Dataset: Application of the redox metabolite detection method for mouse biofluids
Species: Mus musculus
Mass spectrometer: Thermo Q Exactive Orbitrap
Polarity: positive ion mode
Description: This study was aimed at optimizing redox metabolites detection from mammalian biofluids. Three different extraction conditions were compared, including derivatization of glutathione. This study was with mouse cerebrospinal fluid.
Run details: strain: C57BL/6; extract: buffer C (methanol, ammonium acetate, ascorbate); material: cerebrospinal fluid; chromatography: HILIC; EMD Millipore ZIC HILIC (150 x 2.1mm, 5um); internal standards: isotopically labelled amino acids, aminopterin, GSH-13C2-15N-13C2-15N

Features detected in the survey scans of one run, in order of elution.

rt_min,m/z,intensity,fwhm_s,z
5.75,198.112,2.1e4,12,-
5.75,164.136,1.9e4,39,-
5.75,663.453,1.5e4,11,-
5.77,239.128,1.7e4,8,-
5.77,293.174,1.7e4,12,-
5.80,160.120,2.7e4,57,-
5.80,293.195,2.2e4,35,-
5.82,234.982,3.4e4,91,-
5.82,600.467,2.8e4,72,-
5.82,188.129,2.6e4,68,-
5.82,794.720,2.5e4,17,-
5.82,251.070,2.1e4,15,-
5.85,76.076,5.6e4,17,-
5.85,213.196,3.9e4,20,-
5.85,535.264,2.6e4,30,-
5.85,118.068,2.5e4,50,-
5.85,158.190,2.3e4,29,-
5.85,439.381,1.9e4,11,-
5.87,341.218,2.7e4,15,-
5.87,314.146,2.7e4,42,-
5.87,686.199,2.6e4,18,-
5.87,263.076,2.4e4,14,-
5.87,376.305,1.8e4,8,-
5.87,293.989,1.7e4,9,-
5.87,126.091,1.6e4,11,-
5.90,127.075,2.7e4,18,-
5.92,244.932,3.9e4,112,-
5.92,228.207,2.4e4,41,-
5.92,361.222,2.3e4,18,-
5.92,760.218,2.1e4,29,-
5.92,157.086,1.7e4,17,-
5.95,111.117,2.6e4,51,-
5.95,464.143,2.5e4,38,-
5.95,539.163,2.0e4,11,-
5.95,185.154,2.0e4,18,-
5.95,907.770,2.0e4,30,-
5.97,269.088,5.8e4,20,-
5.97,205.126,4.3e4,23,-
5.97,144.175,2.9e4,51,-
5.97,510.311,2.8e4,36,-
5.97,153.127,2.7e4,116,-
5.97,270.217,2.5e4,15,-
5.97,288.253,2.4e4,29,-
5.97,183.083,2.2e4,12,-
5.97,300.201,2.1e4,12,-
5.97,240.096,2.1e4,11,-
5.97,74.060,2.1e4,26,-
5.97,601.522,2.0e4,38,-
5.97,154.134,2.0e4,14,-
5.97,172.982,2.0e4,21,-
5.97,183.138,1.7e4,14,-
5.97,227.175,1.6e4,12,-
6.00,307.043,3.7e4,20,-
6.00,175.071,3.3e4,17,-
6.00,127.074,3.3e4,30,-
6.00,418.949,2.9e4,32,-
6.00,120.044,2.2e4,27,-
6.00,166.134,2.0e4,53,-
6.00,79.021,1.8e4,23,-
6.02,549.412,3.3e4,65,-
6.02,448.991,2.3e4,27,-
6.05,436.959,3.3e4,35,-
6.07,222.055,3.5e4,24,-
6.07,278.012,3.2e4,39,-
6.07,190.993,3.0e4,29,-
6.07,122.060,2.7e4,235,-
6.07,127.112,2.5e4,53,-
6.07,794.720,1.6e4,9,-
6.10,247.226,3.4e4,39,-
6.10,411.002,2.6e4,9,-
6.10,295.023,2.6e4,41,-
6.10,445.119,2.2e4,23,-
6.10,338.341,2.0e4,14,-
6.10,317.149,1.9e4,8,-
6.10,150.128,1.8e4,9,-
6.12,229.043,3.1e4,29,-
6.12,139.075,2.7e4,116,-
6.12,483.408,2.2e4,11,-
6.12,169.086,2.2e4,14,-
6.12,222.112,2.1e4,9,-
6.12,494.352,2.0e4,15,-
6.12,163.112,1.9e4,17,-
6.15,521.381,6.7e4,35,-
6.15,261.120,6.4e4,36,-
6.15,144.987,5.9e4,36,-
6.15,170.165,4.8e4,83,-
6.15,124.024,3.9e4,20,-
6.15,279.046,3.2e4,27,-
6.15,321.975,3.2e4,24,-
6.15,175.112,2.7e4,30,-
6.15,155.054,2.7e4,15,-
6.15,251.034,2.6e4,23,-
6.15,157.122,2.3e4,103,-
6.15,235.056,1.9e4,9,-
6.17,218.987,5.9e4,39,-
6.17,432.996,3.5e4,32,-
6.17,131.118,2.2e4,30,-
6.17,217.107,2.2e4,29,-
6.17,199.039,2.0e4,15,-
6.20,183.061,2.9e4,23,-
